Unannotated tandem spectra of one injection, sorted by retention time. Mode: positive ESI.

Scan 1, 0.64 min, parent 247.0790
98.9849 <50>
124.0873 <999>
146.0817 <50>
148.0873 <44>
170.0816 <51>
247.0791 <436>

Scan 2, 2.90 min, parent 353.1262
175.0757 <140>
187.0747 <132>
187.1116 <150>
201.0916 <159>
215.0715 <181>
229.0869 <174>
247.0961 <127>
257.0815 <130>
261.1152 <132>
271.0987 <142>
275.0985 <127>
289.1101 <215>
293.1123 <169>
307.0832 <185>
317.1062 <232>
317.1414 <132>
321.1064 <203>
321.1458 <181>
335.0788 <155>
335.1187 <367>
335.1603 <177>
353.1237 <999>

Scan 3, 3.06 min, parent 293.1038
145.1012 <267>
159.0811 <220>
161.0969 <245>
163.0757 <221>
173.0968 <253>
187.0753 <307>
187.1124 <250>
188.1071 <479>
189.0918 <200>
201.0920 <234>
205.0869 <263>
215.1056 <327>
229.0877 <250>
229.1230 <267>
233.0821 <241>
247.0958 <370>
247.1339 <194>
248.0926 <233>
261.1239 <425>
275.0974 <431>
275.1328 <286>
293.1050 <999>

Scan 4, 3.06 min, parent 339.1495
107.0862 <715>
123.1169 <607>
151.1122 <476>
159.0809 <505>
169.1229 <702>
173.0960 <613>
187.1124 <556>
189.0915 <510>
219.1021 <470>
233.0821 <530>
233.1183 <472>
243.1027 <479>
247.0980 <500>
257.1174 <627>
261.1246 <679>
275.0935 <668>
275.1273 <700>
293.1041 <636>
303.1243 <685>
307.0858 <483>
321.1012 <999>
321.1364 <800>

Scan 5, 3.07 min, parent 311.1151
89.0605 <359>
105.0705 <208>
133.0651 <319>
135.0808 <202>
163.0752 <211>
173.0965 <242>
177.0911 <250>
187.1119 <197>
191.0707 <232>
201.0914 <235>
205.0859 <389>
219.0652 <283>
219.1012 <259>
233.0810 <309>
247.0962 <374>
247.1319 <196>
265.1091 <273>
275.0936 <323>
275.1296 <225>
293.1041 <386>
293.1423 <202>
311.1125 <999>

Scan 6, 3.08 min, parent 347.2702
83.0499 <21>
93.0704 <26>
99.0446 <31>
109.0652 <25>
111.0446 <26>
119.0861 <27>
154.0867 <22>
173.0961 <20>
194.1908 <24>
266.1107 <28>
269.1188 <22>
284.1216 <21>
289.1258 <27>
294.1045 <31>
301.1114 <22>
312.1158 <48>
315.0996 <33>
315.1349 <24>
329.0721 <28>
329.1114 <48>
329.1475 <32>
347.2696 <999>

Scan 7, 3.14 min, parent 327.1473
109.0653 <452>
115.0760 <999>
116.0792 <697>
147.0805 <413>
159.0808 <409>
161.0597 <468>
175.0753 <536>
175.1120 <441>
189.0913 <576>
203.1065 <598>
217.0858 <548>
221.0804 <531>
231.1016 <567>
235.0957 <404>
245.1172 <463>
249.0755 <598>
249.1127 <485>
263.0909 <597>
273.1130 <454>
291.1234 <902>
309.0973 <484>
309.1343 <567>

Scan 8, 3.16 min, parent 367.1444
187.0765 <226>
187.1124 <217>
215.1069 <240>
217.0866 <232>
229.0865 <295>
229.1237 <223>
243.0666 <252>
243.1014 <322>
257.1183 <231>
261.1141 <251>
285.1143 <225>
289.0725 <281>
289.1091 <215>
303.0891 <228>
303.1239 <375>
317.1090 <206>
321.1355 <227>
331.1192 <264>
331.1556 <235>
335.1216 <399>
349.1314 <528>
367.1403 <999>

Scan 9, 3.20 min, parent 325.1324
99.0448 <377>
99.0810 <364>
103.0396 <483>
159.0810 <368>
161.0963 <337>
173.0964 <532>
177.0913 <380>
187.0753 <386>
187.1121 <341>
191.0697 <346>
201.0905 <548>
205.0849 <410>
215.1065 <408>
219.0653 <387>
219.1010 <561>
229.0858 <389>
247.0599 <336>
247.0954 <516>
261.1123 <639>
289.1081 <498>
307.1196 <770>
325.1276 <999>

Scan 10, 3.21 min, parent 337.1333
159.0807 <210>
189.0907 <267>
199.1128 <179>
203.1068 <240>
213.0908 <198>
217.0853 <242>
227.1059 <214>
231.0635 <200>
231.1007 <284>
241.0868 <182>
245.1192 <173>
259.0594 <200>
259.0987 <246>
273.1135 <347>
291.1238 <194>
295.1286 <230>
301.1093 <280>
301.1441 <216>
305.1126 <346>
319.1214 <443>
319.1602 <215>
337.1303 <999>

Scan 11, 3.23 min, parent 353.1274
157.1017 <238>
159.0807 <249>
161.0964 <252>
173.0968 <232>
187.0751 <282>
201.0905 <274>
203.1070 <231>
215.1065 <241>
229.0859 <413>
229.1217 <259>
243.1004 <296>
247.0957 <283>
271.0976 <263>
275.0923 <293>
289.1085 <333>
307.1193 <238>
317.1047 <312>
317.1400 <255>
321.1057 <388>
335.1143 <474>
335.1501 <328>
353.1228 <999>

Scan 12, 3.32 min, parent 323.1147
157.1013 <280>
161.0966 <318>
175.0755 <330>
185.0960 <327>
189.0910 <358>
201.0909 <273>
203.0702 <289>
203.1070 <305>
217.0861 <387>
217.1214 <287>
231.1010 <349>
245.0800 <346>
245.1168 <400>
259.0965 <335>
259.1331 <410>
263.0929 <290>
277.1089 <333>
277.1423 <294>
287.1286 <351>
305.1043 <475>
305.1403 <433>
323.1130 <999>

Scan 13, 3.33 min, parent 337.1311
173.0962 <219>
175.1120 <194>
189.0910 <245>
199.1125 <190>
203.0699 <194>
203.1069 <261>
213.0912 <261>
217.0851 <274>
227.1068 <210>
231.1012 <310>
245.1171 <248>
259.0959 <275>
273.1132 <362>
277.1121 <218>
291.1242 <305>
301.1093 <196>
301.1442 <261>
305.1156 <194>
319.0823 <195>
319.1208 <463>
319.1568 <239>
337.1290 <999>

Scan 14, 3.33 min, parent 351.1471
171.1163 <186>
203.0714 <165>
213.0905 <243>
217.0850 <188>
227.1066 <221>
231.1001 <189>
241.1239 <169>
245.0805 <177>
245.1168 <187>
259.1314 <186>
273.0789 <176>
273.1158 <266>
287.1301 <253>
291.0863 <175>
291.1266 <177>
301.1182 <182>
305.1403 <181>
315.1252 <239>
319.1282 <284>
333.1003 <188>
333.1369 <474>
351.1466 <999>

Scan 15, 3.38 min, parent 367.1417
123.0810 <260>
173.0967 <298>
187.1116 <274>
191.0709 <246>
201.0919 <376>
215.1071 <350>
229.0863 <261>
229.1209 <302>
243.1011 <406>
257.1173 <279>
261.1137 <290>
275.1260 <256>
285.1136 <247>
289.0720 <254>
289.1082 <310>
303.1234 <449>
321.1347 <391>
331.1226 <320>
331.1517 <319>
335.1188 <281>
349.1300 <575>
367.1409 <999>

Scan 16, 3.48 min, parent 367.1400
109.0652 <518>
145.1013 <503>
159.0809 <563>
173.0967 <597>
187.1115 <543>
201.0918 <710>
215.1064 <618>
229.0858 <625>
243.1014 <841>
257.1171 <545>
261.1135 <545>
271.0979 <574>
275.1267 <499>
289.1084 <643>
303.1235 <764>
317.1047 <533>
321.1348 <768>
331.1179 <626>
331.1550 <694>
335.1184 <781>
349.1298 <999>
349.1666 <658>

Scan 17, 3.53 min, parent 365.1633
173.0964 <185>
199.1113 <182>
213.1278 <187>
227.1079 <224>
241.1229 <263>
255.1007 <204>
255.1390 <211>
259.0974 <180>
259.1320 <201>
269.1190 <202>
283.1350 <205>
287.0941 <216>
287.1284 <230>
301.1453 <330>
305.1412 <182>
319.1203 <182>
319.1520 <206>
329.1401 <288>
329.1762 <180>
347.1117 <291>
347.1526 <428>
365.1592 <999>

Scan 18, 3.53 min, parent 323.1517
171.1167 <264>
175.0752 <364>
175.1119 <289>
185.0965 <289>
189.0915 <370>
199.1124 <308>
203.0708 <359>
203.1065 <343>
217.0864 <370>
217.1221 <473>
231.1013 <334>
245.0793 <285>
245.1170 <443>
259.1339 <427>
263.0920 <324>
263.1283 <315>
277.1440 <314>
287.1288 <339>
291.0891 <286>
305.1031 <373>
305.1395 <686>
323.1500 <999>

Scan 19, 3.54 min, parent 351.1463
137.0598 <218>
175.0756 <231>
199.1124 <203>
227.1073 <308>
231.0660 <227>
231.1012 <309>
245.0800 <199>
245.1175 <352>
255.1025 <238>
259.0955 <199>
259.1319 <248>
273.0771 <218>
273.1136 <301>
287.1288 <353>
291.1238 <270>
305.1398 <322>
315.1239 <263>
315.1602 <210>
319.1245 <218>
333.1349 <564>
333.1712 <244>
351.1429 <999>

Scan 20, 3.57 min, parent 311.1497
135.0807 <382>
145.1014 <500>
159.0808 <420>
173.0965 <549>
177.0908 <491>
187.1121 <720>
191.0706 <554>
191.1069 <599>
201.0912 <410>
205.0862 <649>
205.1226 <519>
215.1071 <589>
219.0654 <412>
219.1013 <500>
233.0812 <691>
233.1173 <999>
247.1329 <774>
251.0904 <409>
275.1284 <524>
293.1030 <444>
293.1396 <812>
311.1483 <669>

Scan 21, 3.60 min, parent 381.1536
86.0608 <696>
109.0651 <304>
149.0962 <363>
177.0911 <310>
189.0912 <327>
201.0904 <323>
215.1065 <556>
231.1024 <302>
243.1014 <390>
257.1178 <459>
271.1315 <340>
275.1295 <299>
285.1127 <376>
289.1093 <335>
303.0885 <357>
303.1243 <478>
331.1216 <300>
345.1339 <464>
349.0928 <314>
349.1309 <297>
363.1453 <634>
381.1527 <999>

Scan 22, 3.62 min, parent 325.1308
147.0806 <403>
173.0965 <508>
177.0914 <462>
187.1118 <461>
191.1067 <449>
201.0913 <478>
205.0863 <580>
215.1070 <401>
219.0653 <535>
219.1012 <640>
229.0865 <521>
233.1171 <567>
247.0967 <737>
247.1329 <416>
261.1135 <434>
265.1092 <456>
275.0925 <425>
289.1443 <406>
293.1036 <432>
307.1181 <597>
307.1549 <457>
325.1260 <999>

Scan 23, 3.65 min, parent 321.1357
157.1012 <157>
159.0806 <159>
173.0963 <241>
187.1121 <186>
201.0911 <248>
215.1066 <294>
229.0851 <192>
229.1224 <203>
233.1164 <152>
243.1009 <306>
243.1379 <164>
247.1079 <198>
257.1173 <231>
261.0749 <186>
261.1107 <218>
275.1298 <269>
279.1346 <351>
285.1502 <167>
289.1157 <166>
303.1255 <385>
303.1612 <295>
321.1381 <999>

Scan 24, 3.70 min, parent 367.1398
109.0653 <347>
157.1016 <368>
163.0755 <348>
189.0910 <374>
201.0914 <441>
215.1066 <495>
229.0869 <430>
229.1227 <473>
243.1029 <386>
243.1381 <410>
247.0958 <363>
271.0972 <375>
271.1321 <448>
289.1085 <557>
289.1447 <475>
303.1234 <411>
303.1602 <504>
321.1339 <377>
331.1546 <365>
349.1281 <565>
349.1653 <579>
367.1378 <999>

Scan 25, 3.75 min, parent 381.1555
119.0861 <327>
135.0807 <357>
173.0960 <397>
187.1119 <367>
201.0912 <384>
203.1067 <354>
215.1066 <354>
216.0660 <373>
229.1224 <322>
243.1025 <363>
257.1178 <502>
275.1297 <393>
285.1135 <368>
289.1095 <329>
303.1249 <592>
317.1400 <431>
331.1198 <321>
345.1341 <450>
345.1721 <368>
349.1316 <372>
363.1455 <588>
381.1537 <999>

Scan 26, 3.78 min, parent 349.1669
173.0966 <254>
185.0965 <201>
187.1111 <201>
201.0916 <214>
215.1073 <235>
225.1280 <241>
229.1219 <269>
243.1008 <249>
243.1385 <283>
257.1174 <265>
271.0980 <250>
271.1337 <376>
285.1495 <331>
289.1094 <264>
289.1443 <248>
303.1280 <291>
303.1542 <299>
313.0790 <246>
313.1443 <295>
331.1184 <357>
331.1551 <558>
349.1648 <999>

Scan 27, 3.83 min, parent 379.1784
109.0652 <417>
173.0963 <382>
185.0964 <377>
199.1118 <477>
213.0920 <419>
215.1072 <365>
227.1071 <505>
231.1026 <384>
241.1226 <438>
255.1387 <427>
269.1192 <369>
273.1133 <474>
283.1333 <389>
287.1286 <362>
297.1491 <419>
301.1073 <537>
301.1442 <538>
315.1599 <636>
333.1704 <487>
343.1541 <458>
361.1649 <770>
379.1760 <999>

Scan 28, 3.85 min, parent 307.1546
159.0808 <143>
159.1173 <125>
173.0966 <190>
175.0760 <105>
187.0754 <163>
187.1119 <180>
201.0913 <207>
201.1277 <128>
215.1064 <171>
229.0867 <188>
229.1222 <229>
243.1011 <106>
243.1380 <178>
247.0960 <257>
247.1330 <179>
261.1123 <154>
261.1493 <174>
271.1336 <123>
275.0939 <119>
289.1083 <166>
289.1437 <268>
307.1533 <999>

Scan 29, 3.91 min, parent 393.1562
119.0861 <264>
123.0811 <240>
125.0598 <247>
173.0964 <268>
199.1116 <254>
213.0914 <300>
213.1285 <275>
227.1075 <290>
231.1014 <244>
241.1223 <269>
255.1018 <302>
269.1187 <323>
269.1529 <282>
283.1347 <248>
315.1233 <373>
315.1595 <305>
329.1393 <278>
357.1705 <336>
361.1295 <325>
375.1454 <409>
375.1813 <491>
393.1505 <999>

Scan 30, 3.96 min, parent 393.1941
109.0654 <578>
135.0809 <433>
157.1017 <431>
161.0964 <473>
199.1123 <451>
215.1064 <498>
227.1068 <496>
241.1223 <563>
255.1382 <431>
269.1189 <505>
269.1511 <451>
273.1133 <447>
287.1287 <572>
301.1473 <424>
315.1239 <624>
333.1339 <441>
343.1188 <428>
357.1721 <454>
361.1320 <544>
375.1454 <735>
375.1828 <999>
393.1923 <822>

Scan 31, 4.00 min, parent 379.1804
199.1115 <335>
227.1065 <376>
231.1016 <373>
241.0964 <358>
241.1230 <458>
245.1168 <350>
255.1119 <605>
255.1391 <402>
283.1067 <741>
283.1345 <341>
287.1292 <351>
301.1078 <380>
301.1440 <530>
315.1300 <397>
315.1659 <369>
319.1550 <373>
329.1393 <490>
333.1704 <404>
343.1546 <459>
347.1521 <364>
361.1650 <642>
379.1747 <999>

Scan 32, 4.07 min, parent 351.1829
157.1011 <479>
199.1120 <414>
213.0918 <608>
213.1279 <460>
227.1071 <573>
231.1020 <802>
241.1227 <434>
245.1175 <724>
245.1537 <458>
259.1327 <444>
273.1130 <999>
273.1488 <575>
287.1647 <443>
291.0875 <485>
291.1237 <593>
301.1447 <462>
305.1390 <504>
315.1594 <519>
319.1188 <458>
333.1338 <425>
333.1705 <684>
351.1816 <678>

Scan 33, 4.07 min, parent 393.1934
109.0653 <334>
119.0856 <439>
171.1168 <340>
213.0921 <356>
227.1069 <515>
241.1223 <347>
255.1011 <365>
255.1390 <460>
273.1132 <413>
283.1340 <403>
297.1496 <472>
301.1451 <454>
315.1230 <586>
315.1598 <408>
329.1761 <469>
333.1345 <361>
357.1706 <469>
361.1273 <327>
361.1689 <341>
375.1417 <456>
375.1817 <544>
393.1922 <999>

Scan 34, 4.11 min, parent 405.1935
107.0861 <246>
109.0654 <190>
119.0862 <201>
123.0809 <207>
135.0804 <268>
161.0962 <230>
163.0759 <207>
187.1124 <197>
215.1074 <203>
225.1283 <200>
229.1233 <195>
281.1172 <194>
281.1541 <196>
285.1481 <198>
299.1651 <216>
309.1485 <234>
327.1238 <213>
327.1566 <227>
341.1750 <288>
369.1706 <216>
387.1808 <519>
405.1914 <999>

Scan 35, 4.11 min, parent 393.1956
123.0810 <445>
135.0806 <468>
151.0754 <463>
173.0966 <476>
227.1065 <527>
255.1029 <460>
269.1198 <462>
269.1526 <465>
283.1334 <514>
287.1289 <499>
297.1488 <550>
301.1447 <463>
315.1240 <549>
315.1597 <825>
329.1755 <595>
343.1553 <631>
357.1703 <552>
361.1282 <503>
361.1673 <604>
375.1420 <443>
375.1809 <842>
393.1920 <999>

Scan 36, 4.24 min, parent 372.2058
189.0914 <447>
203.1066 <396>
217.0874 <456>
217.1222 <482>
235.0970 <451>
245.0814 <419>
245.1179 <608>
249.1120 <437>
259.1327 <662>
263.1289 <436>
277.1089 <655>
277.1450 <622>
291.1246 <406>
295.1192 <567>
305.1033 <541>
305.1400 <999>
319.1555 <475>
323.1139 <725>
323.1508 <915>
337.1290 <711>
337.1665 <965>
355.1399 <513>

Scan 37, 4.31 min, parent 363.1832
191.1069 <273>
215.1074 <320>
225.1281 <236>
229.1219 <229>
243.1019 <326>
243.1393 <287>
257.1173 <288>
257.1536 <259>
267.1388 <245>
271.1333 <262>
285.1133 <333>
285.1491 <491>
299.1650 <317>
303.1236 <285>
303.1599 <391>
313.1446 <237>
317.1756 <278>
327.1600 <267>
331.1178 <248>
331.1554 <337>
345.1704 <515>
363.1805 <999>

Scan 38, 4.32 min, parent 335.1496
119.0859 <199>
173.0963 <320>
187.1124 <231>
201.0916 <243>
201.1275 <227>
211.1119 <204>
215.1068 <346>
229.1224 <376>
243.1017 <244>
243.1380 <293>
257.1170 <408>
257.1540 <224>
261.1490 <205>
271.1689 <211>
275.0923 <248>
275.1286 <390>
275.1649 <248>
289.1443 <283>
303.1236 <323>
317.1383 <324>
317.1754 <466>
335.1479 <999>

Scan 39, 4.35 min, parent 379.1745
119.0859 <299>
123.0810 <312>
161.0964 <320>
199.1120 <314>
213.1281 <288>
215.1073 <283>
227.1070 <406>
241.1232 <425>
245.1173 <353>
255.1386 <309>
259.1327 <364>
269.1182 <345>
273.1486 <340>
283.1338 <357>
287.1286 <442>
301.1442 <566>
319.1548 <318>
329.1389 <334>
343.1911 <313>
347.1506 <554>
361.1649 <497>
379.1744 <999>

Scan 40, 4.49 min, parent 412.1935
173.0962 <390>
229.1241 <466>
257.1178 <587>
271.1336 <453>
275.1285 <415>
285.1125 <437>
285.1487 <390>
289.1435 <503>
299.1280 <401>
299.1645 <447>
303.1230 <444>
317.1387 <833>
317.1754 <520>
331.1545 <511>
335.1497 <506>
345.1337 <644>
345.1707 <533>
359.1860 <618>
363.1445 <999>
377.1591 <701>
377.1969 <757>
395.1688 <477>

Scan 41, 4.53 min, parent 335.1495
145.1016 <267>
159.1172 <253>
173.0963 <289>
187.1118 <361>
201.0910 <267>
201.1271 <282>
215.1071 <449>
229.1224 <426>
243.1014 <438>
243.1380 <350>
257.1165 <357>
257.1543 <412>
261.1112 <256>
271.1696 <267>
275.1288 <411>
275.1647 <313>
289.1804 <263>
303.1247 <367>
303.1596 <326>
317.1392 <270>
317.1754 <512>
335.1482 <999>

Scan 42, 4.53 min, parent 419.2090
93.0706 <304>
95.0862 <285>
99.0447 <519>
107.0859 <271>
109.0653 <273>
119.0862 <333>
121.0654 <295>
121.1015 <298>
123.0811 <290>
135.0808 <327>
145.1012 <333>
173.0965 <310>
189.0918 <275>
199.1118 <316>
295.1332 <272>
327.1599 <278>
341.1751 <375>
369.1703 <282>
383.1868 <275>
387.1841 <398>
401.1944 <466>
419.2141 <999>

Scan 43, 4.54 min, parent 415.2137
95.0863 <468>
105.0705 <527>
107.0862 <485>
109.0652 <524>
119.0861 <546>
121.0652 <456>
133.1018 <472>
135.0809 <668>
147.0809 <514>
149.0966 <588>
151.0760 <517>
161.0964 <422>
163.0760 <423>
173.0965 <475>
177.0919 <493>
187.1124 <541>
227.1079 <495>
235.1492 <925>
355.1529 <432>
369.2058 <790>
397.1619 <421>
397.2033 <999>

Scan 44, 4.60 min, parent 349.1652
119.0859 <222>
161.0960 <216>
173.0963 <260>
187.1120 <252>
201.0914 <301>
201.1274 <223>
215.1071 <282>
225.1279 <227>
229.1226 <418>
243.1019 <239>
243.1383 <323>
257.1181 <288>
271.1335 <448>
271.1692 <239>
289.1443 <431>
299.1285 <248>
303.1595 <217>
313.1804 <241>
317.1393 <415>
331.1541 <289>
331.1912 <440>
349.1638 <999>

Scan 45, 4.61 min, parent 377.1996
119.0861 <319>
145.1013 <303>
187.1121 <322>
211.1128 <331>
215.1066 <346>
239.1436 <367>
243.1382 <307>
257.1176 <433>
257.1540 <341>
267.1381 <357>
281.1544 <325>
285.1137 <414>
285.1490 <413>
299.1288 <525>
299.1653 <558>
317.1392 <486>
317.1754 <392>
327.1598 <453>
341.1754 <340>
345.1705 <762>
359.1862 <645>
377.1964 <999>

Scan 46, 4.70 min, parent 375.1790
99.0447 <178>
119.0860 <196>
161.0963 <175>
175.1119 <182>
189.0913 <174>
211.1125 <165>
227.1062 <203>
241.1226 <244>
255.1021 <180>
255.1378 <244>
269.1169 <168>
269.1542 <223>
283.0969 <185>
283.1333 <256>
297.1492 <342>
315.1591 <279>
329.1744 <184>
343.1188 <182>
343.1547 <295>
357.1701 <313>
357.2060 <298>
375.1794 <999>

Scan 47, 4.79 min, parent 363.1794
119.0858 <238>
157.1015 <279>
173.0965 <237>
197.1327 <242>
215.1075 <248>
225.1281 <299>
229.1223 <252>
243.1392 <300>
257.1173 <235>
257.1548 <242>
271.1333 <356>
285.1490 <449>
289.1443 <261>
303.1234 <227>
303.1596 <316>
313.1442 <278>
317.1754 <235>
331.1547 <494>
331.1913 <229>
345.1696 <382>
345.2068 <299>
363.1793 <999>

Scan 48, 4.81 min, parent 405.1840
95.0499 <210>
107.0860 <340>
119.0858 <234>
131.0860 <208>
135.0805 <262>
147.0808 <192>
163.0760 <195>
171.1174 <200>
175.0757 <201>
177.0913 <224>
229.1232 <214>
267.1382 <197>
281.1551 <225>
285.1488 <243>
313.1440 <249>
327.1595 <290>
327.1962 <230>
345.1703 <254>
373.1713 <276>
373.2025 <290>
387.2191 <240>
405.1880 <999>

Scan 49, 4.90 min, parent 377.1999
81.0706 <299>
95.0860 <277>
109.0654 <279>
119.0860 <329>
123.0807 <314>
191.1072 <314>
215.1062 <278>
239.1064 <280>
257.1539 <284>
271.1333 <315>
281.1539 <300>
285.1485 <376>
299.1279 <325>
299.1651 <488>
317.1384 <296>
317.1754 <469>
327.1591 <357>
345.1353 <298>
345.1700 <495>
359.1894 <318>
359.2226 <378>
377.1957 <999>

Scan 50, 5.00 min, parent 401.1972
95.0862 <141>
107.0861 <144>
109.0656 <131>
119.0863 <178>
121.1018 <129>
133.1017 <137>
135.0809 <134>
149.0962 <120>
161.0967 <126>
173.0963 <117>
193.0866 <137>
213.1285 <128>
221.0813 <118>
323.1656 <120>
327.1219 <116>
327.1602 <119>
341.1394 <127>
341.1757 <175>
369.1709 <144>
383.1848 <153>
383.2231 <160>
401.1947 <999>

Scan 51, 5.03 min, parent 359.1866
105.0704 <170>
107.0862 <166>
119.0862 <189>
123.0810 <159>
133.1018 <168>
157.1013 <158>
173.0964 <156>
211.1125 <173>
225.1281 <157>
239.1068 <255>
239.1440 <220>
253.1589 <161>
267.1387 <260>
281.1180 <178>
281.1536 <302>
285.1487 <296>
299.1284 <240>
299.1643 <407>
327.1598 <376>
341.1755 <334>
341.2122 <170>
359.1845 <999>

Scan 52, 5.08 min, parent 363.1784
95.0860 <305>
105.0706 <276>
119.0859 <290>
173.0966 <261>
187.1125 <260>
211.1115 <309>
225.1281 <269>
229.1222 <352>
243.1384 <434>
253.1234 <285>
271.1335 <443>
285.1495 <487>
285.1855 <267>
289.1443 <385>
303.1593 <368>
313.1439 <308>
313.1804 <269>
331.1542 <457>
331.1907 <350>
345.1693 <531>
345.2070 <459>
363.1786 <999>

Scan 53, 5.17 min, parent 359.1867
95.0863 <238>
107.0861 <179>
109.1018 <195>
119.0862 <195>
145.1018 <210>
151.0761 <193>
157.1015 <178>
173.0970 <182>
211.1121 <226>
225.1279 <276>
239.1069 <270>
267.1390 <270>
281.1541 <264>
285.1500 <220>
299.1282 <247>
299.1653 <482>
309.1488 <213>
327.1601 <532>
327.1966 <182>
341.1755 <375>
341.2126 <208>
359.1844 <999>

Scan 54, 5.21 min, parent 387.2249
83.0498 <374>
95.0862 <360>
105.0705 <353>
109.1018 <476>
119.0861 <476>
121.1016 <541>
135.0809 <508>
145.1017 <366>
147.1175 <352>
159.1172 <414>
161.0963 <382>
171.1167 <364>
173.0966 <393>
175.0159 <594>
281.1544 <387>
309.1492 <356>
327.1959 <331>
331.1302 <999>
355.1533 <521>
355.1915 <642>
369.1681 <437>
369.2071 <496>

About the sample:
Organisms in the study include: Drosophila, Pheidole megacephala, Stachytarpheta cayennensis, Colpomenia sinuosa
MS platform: Q Exactive
Sample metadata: extract: methanol (100%); material: seawater dissolved organic matter; method: C18 reverse phase, positive mode, Q Exactive; latitude and longitude as deposited: 21.63 N, 158.04 W
Dataset: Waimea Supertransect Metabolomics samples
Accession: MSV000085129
